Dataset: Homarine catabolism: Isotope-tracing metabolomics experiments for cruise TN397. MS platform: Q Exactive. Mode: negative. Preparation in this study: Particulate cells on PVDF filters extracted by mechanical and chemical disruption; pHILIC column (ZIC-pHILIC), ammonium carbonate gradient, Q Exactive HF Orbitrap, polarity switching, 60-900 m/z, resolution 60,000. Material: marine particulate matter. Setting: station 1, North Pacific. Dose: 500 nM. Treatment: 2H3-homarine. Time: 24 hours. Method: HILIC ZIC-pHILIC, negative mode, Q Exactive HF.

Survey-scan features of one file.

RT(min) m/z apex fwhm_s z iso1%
14.69 96.9773 1.9e6 5 - -
14.69 122.0350 1.3e6 15 - -
14.69 148.0508 1.3e6 11 - -
14.69 131.0354 1.2e6 35 - -
14.69 134.0351 1.2e6 8 - -
14.69 118.0401 9.1e5 15 - -
14.69 150.0665 9.1e5 12 - -
14.69 107.0240 8.7e5 10 - -
14.69 191.0128 7.6e5 9 - -
14.69 111.0553 7.5e5 59 - -
14.69 159.0670 6.9e5 16 - -
14.69 171.0670 6.3e5 65 - -
14.70 91.0290 2.8e6 13 - -
14.70 105.0448 1.3e6 6 - -
14.70 136.0507 1.2e6 13 - -
14.72 97.9631 1.7e6 19 - -
14.72 316.8611 1.0e6 19 - -
14.72 95.0241 9.2e5 11 - -
14.72 93.0335 6.0e5 31 - -
14.73 97.2063 9.2e5 18 - -
14.73 96.7125 8.9e5 8 - -
14.75 174.9368 7.1e5 22 - -
14.76 96.9764 1.9e6 19 - -
14.78 216.8967 1.1e6 28 - -
14.80 83.0240 4.9e6 12 - -
14.80 65.0133 2.7e6 18 - -
14.80 68.0130 2.0e6 19 - -
14.80 82.0287 1.4e6 10 - -
14.80 82.0399 1.4e6 23 - -
14.80 66.0086 1.2e6 11 - -
14.80 81.0447 1.0e6 57 - -
14.80 61.0011 9.7e5 7 - -
14.80 123.0554 8.9e5 67 - -
14.80 110.0349 8.7e5 65 - -
14.80 133.0510 7.3e5 41 - -
14.80 65.9974 7.0e5 16 - -
14.80 124.0506 6.7e5 8 - -
14.83 61.9872 1.8e6 27 - -
14.86 61.9952 1.0e7 498 - -
14.89 76.9869 7.7e5 5 - -
14.90 163.0618 8.6e5 23 - -
14.90 96.9423 6.4e5 6 - -
14.92 136.9392 1.9e6 31 - -
14.92 61.0007 1.0e6 25 - -
14.92 86.0236 8.1e5 95 - -
14.94 62.9961 6.8e6 622 1 3
14.94 61.0166 1.4e6 8 - -
14.97 152.9168 6.7e5 21 - -
14.98 107.0353 4.4e6 16 - -
14.98 92.0243 1.9e6 12 - -
14.98 120.0557 1.2e6 16 - -
14.98 90.0087 1.2e6 12 - -
14.98 130.0401 1.0e6 15 - -
14.98 93.0084 8.5e5 16 - -
14.98 157.0512 7.9e5 35 - -
15.00 74.9927 9.1e5 9 - -
15.01 96.9687 3.1e6 183 - -
15.03 76.9869 1.3e6 7 - -
15.06 94.9795 2.6e6 303 - -
15.06 98.9657 1.1e6 39 - -
15.08 61.9872 1.8e6 11 - -
15.08 90.9702 1.0e6 13 - -
15.09 76.9869 6.5e5 6 - -
15.16 90.9702 1.3e6 11 - -
15.19 61.9871 1.5e6 8 - -
15.24 88.9869 1.2e6 6 - -
15.24 122.0349 6.3e5 4 - -
15.32 61.9871 1.5e6 15 - -
15.33 90.9702 1.3e6 5 - -
15.35 88.9869 1.6e6 8 - -
15.38 80.9640 1.1e6 55 - -
15.47 80.9640 1.1e6 28 - -
15.52 61.0167 6.8e5 8 - -
15.58 90.9702 1.4e6 10 - -
15.66 82.0287 8.2e5 19 - -
15.66 120.0557 7.0e5 32 - -
15.68 81.0447 7.6e5 21 1 7
15.71 90.9702 1.4e6 7 - -
15.73 98.9657 9.1e5 13 - -
15.74 66.0085 8.3e5 9 - -
15.74 76.9869 8.0e5 6 - -
15.74 122.0350 8.0e5 4 - -
15.74 120.0557 7.9e5 6 - -
15.87 90.9702 1.6e6 12 - -
15.90 66.0085 6.3e5 7 - -
15.98 80.9640 7.2e5 23 - -
16.01 61.9871 1.4e6 15 - -
16.01 116.9275 6.6e5 14 - -
16.03 68.0130 9.8e5 4 - -
16.03 66.0085 7.4e5 4 - -
16.12 116.9275 7.1e5 9 - -
16.15 61.0166 6.8e5 5 - -
16.20 98.9657 6.8e5 8 - -
16.28 96.9590 1.5e6 15 - -
16.32 61.9871 1.2e6 11 - -
16.32 116.9275 6.1e5 9 - -
16.34 90.9702 1.7e6 35 - -
16.39 80.9640 7.2e5 11 - -
16.40 61.9871 1.3e6 4 - -
16.42 116.9275 6.4e5 7 - -
16.45 98.9657 7.5e5 23 - -
16.46 61.9871 1.4e6 13 - -
16.48 80.9640 7.2e5 9 - -
16.48 61.0167 6.0e5 6 - -
16.53 76.9869 8.8e5 5 - -
16.53 66.0085 8.1e5 6 - -
16.61 96.9590 1.1e6 14 - -
16.81 98.9657 7.7e5 7 - -
16.85 212.0748 3.6e7 39 1 10
16.85 96.9590 1.1e7 4 - -
16.85 156.0117 9.4e6 837 1 7
16.85 80.9640 1.4e6 17 - -
16.85 98.9657 1.0e6 11 - -
16.85 134.8937 8.5e5 4 - -
16.85 121.0509 7.9e5 24 - -
16.87 107.0353 3.0e6 26 - -
16.87 61.9871 1.6e6 6 - -
16.87 122.0350 7.4e5 13 1 6
16.87 105.0447 6.3e5 8 - -
16.88 134.0350 6.0e5 17 1 7
16.96 61.0166 8.9e5 16 - -
17.04 61.9871 1.5e6 9 - -
17.05 90.9702 1.9e6 36 - -
17.07 116.9275 1.3e6 41 - -
17.08 66.0085 7.2e5 15 - -
17.10 76.9869 1.2e6 5 - -
17.13 145.0511 1.2e6 26 - -
17.13 81.0447 7.8e5 93 - -
17.15 106.0400 1.2e7 28 - -
17.15 109.0397 3.3e6 28 - -
17.15 91.0290 2.5e6 45 1 6
17.15 132.0558 1.9e6 26 - -
17.15 92.0243 1.5e6 28 - -
17.15 68.0130 1.4e6 45 - -
17.15 122.0350 1.1e6 11 1 7
17.15 136.0507 1.1e6 26 - -
17.15 148.0508 9.8e5 26 - -
17.15 120.0557 9.6e5 27 - -
17.15 131.0354 9.5e5 25 - -
17.15 82.0399 9.0e5 94 - -
17.15 134.0351 7.8e5 11 - -
17.15 130.0401 7.2e5 25 - -
17.15 163.0618 7.0e5 27 - -
17.15 133.0510 7.0e5 27 - -
17.15 93.0083 6.9e5 18 - -
17.15 118.0401 6.9e5 25 1 8
17.15 107.0240 6.3e5 27 - -
17.15 150.0665 6.3e5 26 - -
17.15 110.0349 6.3e5 21 1 7
17.22 61.9871 1.7e6 15 - -
17.25 98.9657 8.5e5 21 - -
17.27 65.0133 2.0e6 35 - -
17.28 61.0166 8.8e5 6 - -
17.28 105.0448 7.4e5 18 - -
17.28 90.0087 6.4e5 17 - -
17.28 95.0240 6.2e5 18 - -
17.44 116.9275 1.3e6 16 - -
17.45 82.0287 8.6e5 18 - -
17.48 61.9871 1.3e6 6 - -
17.58 132.0558 1.5e6 10 - -
17.62 145.0511 9.3e5 9 - -
17.62 122.0350 7.1e5 9 - -
17.62 134.0350 6.7e5 17 - -
17.65 98.9657 7.9e5 18 - -
17.81 61.0166 8.0e5 9 - -
17.83 98.9658 6.2e5 6 - -
17.84 105.0447 8.0e5 20 - -
17.86 122.0350 8.0e5 8 - -
17.91 96.9590 3.2e6 4 - -
17.91 80.9640 8.3e5 48 - -
18.00 98.9657 6.8e5 40 - -
18.15 95.0240 6.1e5 6 - -
18.18 96.9590 3.3e6 7 - -
18.18 61.9871 1.3e6 8 - -
18.20 61.0166 7.5e5 4 - -
18.23 106.0400 1.1e7 14 1 5
18.23 83.0239 3.3e6 14 1 3
18.23 109.0397 3.1e6 14 - -
18.23 107.0353 2.9e6 11 - -
18.23 132.0558 1.6e6 11 - -
18.23 92.0243 1.4e6 35 - -
18.23 68.0130 1.3e6 11 - -
18.23 145.0511 1.0e6 19 - -
18.23 148.0508 9.9e5 11 1 8
18.23 136.0507 9.4e5 11 1 9
18.23 122.0350 8.6e5 11 - -
18.23 82.0287 8.6e5 28 - -
18.23 120.0557 8.5e5 14 1 8
18.23 131.0354 8.4e5 11 1 5
18.23 134.0351 7.6e5 19 1 8
18.23 66.0085 7.3e5 6 - -
18.23 105.0448 7.3e5 27 - -
18.23 121.0510 6.6e5 11 1 6
18.23 163.0618 6.4e5 14 - -
18.24 61.9871 1.2e6 8 - -
18.59 96.9590 2.7e6 7 - -
18.60 61.9871 1.2e6 9 - -
18.68 61.0167 9.8e5 8 - -
18.72 107.0352 2.1e6 7 - -
18.72 80.9640 7.6e5 36 - -
18.72 122.0349 6.7e5 7 - -
18.72 76.9869 6.2e5 6 - -
18.72 66.0085 6.0e5 8 - -
18.80 118.9412 7.3e5 11 - -
18.82 238.8917 1.4e6 11 - -
18.82 61.9871 1.1e6 5 - -
18.90 61.9871 1.2e6 13 - -
18.96 98.9657 6.3e5 27 - -
18.99 96.9590 3.8e6 4 - -
19.07 96.9590 1.5e6 6 - -
19.08 107.0352 1.4e6 5 - -
19.08 68.0130 1.1e6 7 - -
19.08 82.0287 6.9e5 7 - -
19.08 66.0085 6.8e5 5 - -
19.08 136.0507 6.2e5 8 - -
19.14 106.0400 6.7e6 4 - -
19.14 83.0239 2.9e6 8 - -
19.14 91.0290 1.5e6 9 - -
19.14 61.9871 1.1e6 8 - -
19.14 132.0558 8.8e5 4 - -
19.14 145.0511 7.4e5 4 - -
19.16 80.9640 6.7e5 14 - -
19.35 68.0130 9.8e5 6 - -
19.50 106.0400 6.3e6 7 1 5
19.50 107.0352 1.6e6 8 - -
19.50 132.0558 7.8e5 11 1 8
19.52 92.0243 9.2e5 8 - -
19.52 136.0507 6.3e5 8 - -
19.54 61.9871 9.9e5 26 - -
19.77 106.0400 5.8e6 8 - -
19.77 109.0397 1.6e6 8 - -
19.94 106.0400 6.3e6 7 1 5
19.94 83.0239 2.4e6 8 - -
19.94 109.0397 2.1e6 7 1 7
19.94 107.0352 1.7e6 7 - -
19.94 91.0290 1.2e6 8 - -
19.94 68.0130 1.0e6 7 - -
19.94 132.0558 9.0e5 7 - -
19.94 92.0243 8.6e5 7 1 5
19.94 145.0511 6.7e5 7 - -
19.94 136.0507 6.6e5 6 - -
19.94 148.0508 6.5e5 7 1 8
19.94 66.0085 6.3e5 6 - -
19.94 122.0349 6.1e5 7 - -
19.94 82.0287 6.0e5 8 - -
20.00 61.9871 1.0e6 14 - -
20.02 61.0166 7.7e5 12 - -
20.05 96.9590 9.3e5 4 - -
20.09 107.0352 1.9e6 7 - -
20.16 61.9871 9.8e5 5 - -
20.20 96.9590 1.3e6 4 - -
20.25 132.9834 6.0e5 101 - -
20.26 91.0290 1.3e6 6 - -
20.26 61.9871 1.0e6 9 - -
20.26 145.0511 6.3e5 4 - -
20.26 122.0350 6.3e5 4 - -
20.47 109.0397 1.6e6 22 1 6
20.47 107.0352 1.4e6 13 1 4
20.47 65.0133 1.2e6 12 - -
20.47 91.0290 1.1e6 13 - -
20.47 68.0130 8.5e5 6 - -
20.47 92.0243 8.1e5 13 - -
20.48 106.0400 5.0e6 13 1 5
20.48 132.0558 8.1e5 13 - -
20.51 61.9871 9.5e5 22 - -
20.56 61.0167 6.2e5 4 - -
20.92 61.9871 9.2e5 17 - -
20.95 83.0239 2.1e6 7 1 3
20.95 65.0133 9.2e5 4 - -
20.95 68.0130 8.8e5 4 - -
20.96 106.0400 5.0e6 3 1 5
20.96 107.0352 1.4e6 4 - -
20.96 132.0558 7.1e5 4 1 7
20.96 92.0243 6.7e5 4 - -
21.14 107.0352 1.2e6 6 - -
21.15 61.9871 8.8e5 9 - -
21.23 106.0400 5.6e6 4 - -
21.23 107.0353 1.6e6 4 - -
21.23 132.0558 7.9e5 4 - -
21.23 122.0350 6.0e5 4 - -
21.29 106.0400 3.7e6 3 1 5
21.29 107.0352 1.1e6 4 - -
21.29 132.0558 6.1e5 4 - -
21.35 61.9871 9.6e5 16 - -
21.35 61.0167 6.9e5 4 - -
21.61 107.0353 8.9e5 10 1 5
21.75 83.0239 2.1e6 14 1 4
21.75 109.0397 1.6e6 13 - -
21.75 68.0130 9.5e5 5 - -
21.75 61.9871 9.3e5 7 - -
21.75 65.0133 8.8e5 5 - -
21.75 61.0166 7.5e5 9 - -
21.75 92.0243 7.3e5 10 - -
21.81 106.0400 4.4e6 13 1 5
21.81 107.0352 1.2e6 9 - -
21.81 91.0290 9.1e5 22 1 7
21.95 61.9871 8.7e5 10 - -
21.98 80.9640 8.6e5 171 - -
22.12 132.0558 7.3e5 16 - -
22.17 61.0168 8.2e5 7 - -
22.32 107.0353 1.7e6 10 - -
22.34 106.0400 5.7e6 10 - -
22.34 109.0397 2.0e6 10 - -
22.34 91.0291 1.3e6 18 - -
22.34 65.0133 1.1e6 17 - -
22.34 92.0243 9.2e5 5 - -
22.35 132.9834 6.1e5 21 - -
22.45 68.0130 1.1e6 17 - -
22.63 107.0352 1.5e6 4 - -
22.63 68.0130 1.1e6 4 - -
22.63 96.9590 9.4e5 4 - -
22.63 92.0243 8.1e5 4 - -
22.63 82.0287 6.5e5 4 - -
22.63 136.0507 6.4e5 4 - -
22.63 132.0558 6.3e5 4 - -
22.66 61.9871 8.5e5 9 - -
22.82 61.0165 7.1e5 10 - -
23.02 61.0167 7.3e5 8 - -
23.26 132.9834 8.9e5 108 - -
23.33 61.9954 4.8e6 8 - -
23.35 76.9902 6.6e5 55 - -
23.36 61.0166 8.8e5 6 - -
23.53 61.9871 7.2e5 20 - -
23.56 74.0236 6.0e5 32 - -
23.58 82.0287 6.7e5 23 - -
23.70 98.0237 8.1e5 18 - -
23.73 75.0076 6.2e5 34 - -
23.77 82.0287 7.7e5 6 - -
23.77 132.0558 6.3e5 33 - -
23.78 125.0347 6.8e5 22 1 8
23.80 74.0236 7.9e5 11 - -
23.83 61.9874 7.9e5 4 - -
23.87 107.0240 8.2e5 25 - -
23.89 76.9869 8.7e5 12 - -
23.89 82.0287 8.4e5 7 - -
23.89 134.0351 6.8e5 36 - -
23.89 97.0396 6.5e5 6 - -
23.90 95.0240 8.8e5 29 - -
23.93 61.9873 7.6e5 5 - -
23.95 80.9640 9.6e5 24 - -
23.97 97.0396 6.6e5 5 - -
24.01 106.0400 4.4e6 102 - -
24.01 122.0350 1.4e6 30 - -
24.01 98.0237 1.4e6 18 - -
24.01 65.0133 1.2e6 30 - -
24.01 107.0240 1.0e6 8 - -
24.01 108.0193 8.0e5 39 - -
24.03 82.0287 1.1e6 12 - -
24.03 80.9640 9.6e5 5 - -
24.03 125.0347 8.8e5 15 - -
24.03 97.0396 7.2e5 5 - -
24.03 96.0080 6.6e5 25 - -
24.06 96.9687 8.7e5 5 - -
24.12 61.9872 9.2e5 17 - -
24.13 73.0158 9.2e5 23 - -
24.13 97.0396 7.2e5 5 - -
24.15 107.0240 1.1e6 15 - -
24.23 122.0350 1.7e6 12 - -
24.23 134.0351 7.8e5 11 - -
24.27 80.9640 1.1e6 15 - -
24.27 75.0076 9.4e5 37 - -
24.36 61.0166 8.5e5 9 - -
24.38 73.0158 1.1e6 11 - -
24.38 111.0190 8.9e5 38 - -
24.38 96.0080 7.7e5 26 - -
24.43 122.0350 1.5e6 21 - -
24.43 80.9640 1.2e6 9 - -
24.43 96.9687 8.5e5 28 - -
24.44 121.0397 7.2e5 38 - -
24.49 107.0354 8.7e5 5 - -
24.50 75.0076 1.1e6 36 - -
24.52 65.0133 1.6e6 36 - -
24.52 107.0240 1.2e6 21 - -
24.52 74.0236 1.2e6 45 - -
24.52 80.9641 1.1e6 10 - -
24.52 99.0189 1.1e6 64 1 5
24.52 97.0396 8.9e5 49 - -
24.52 66.0086 7.7e5 51 - -
24.56 94.9795 8.0e5 9 - -
24.58 113.0346 8.0e5 56 - -
24.59 74.0236 1.3e6 5 - -
24.67 61.9872 9.8e5 35 - -
24.72 94.9795 8.2e5 19 - -
24.73 65.0133 1.4e6 9 - -
24.73 92.0243 1.4e6 82 - -
24.73 95.0240 1.3e6 63 - -
24.73 82.0287 1.2e6 39 - -
24.73 111.0189 9.1e5 16 - -
24.73 132.0558 7.5e5 34 - -
24.78 132.9834 6.4e5 9 - -
24.79 66.0086 7.3e5 19 - -
24.82 86.0236 1.4e6 76 - -
24.82 107.0241 1.2e6 13 - -
24.82 80.9640 1.2e6 14 - -
24.86 91.0291 1.9e6 88 - -
24.87 109.0397 3.9e6 90 - -
24.87 122.0350 1.6e6 21 - -
24.87 99.0189 1.1e6 15 - -
24.87 125.0347 1.0e6 54 - -
24.87 134.0351 8.7e5 45 1 8
24.87 110.0349 6.5e5 15 - -
24.87 93.0083 6.0e5 75 - -
24.89 83.0240 5.8e6 81 - -
24.89 113.0346 7.8e5 19 - -
24.89 69.0083 7.5e5 68 - -
24.93 82.0287 1.2e6 10 - -
24.93 80.9641 1.1e6 8 - -
24.93 96.0080 8.2e5 30 1 5
24.95 68.0130 3.9e6 75 - -
24.95 98.0237 1.8e6 57 - -
24.95 74.0236 1.2e6 20 - -
24.95 65.9974 7.4e5 75 - -
24.95 137.0348 6.4e5 76 - -
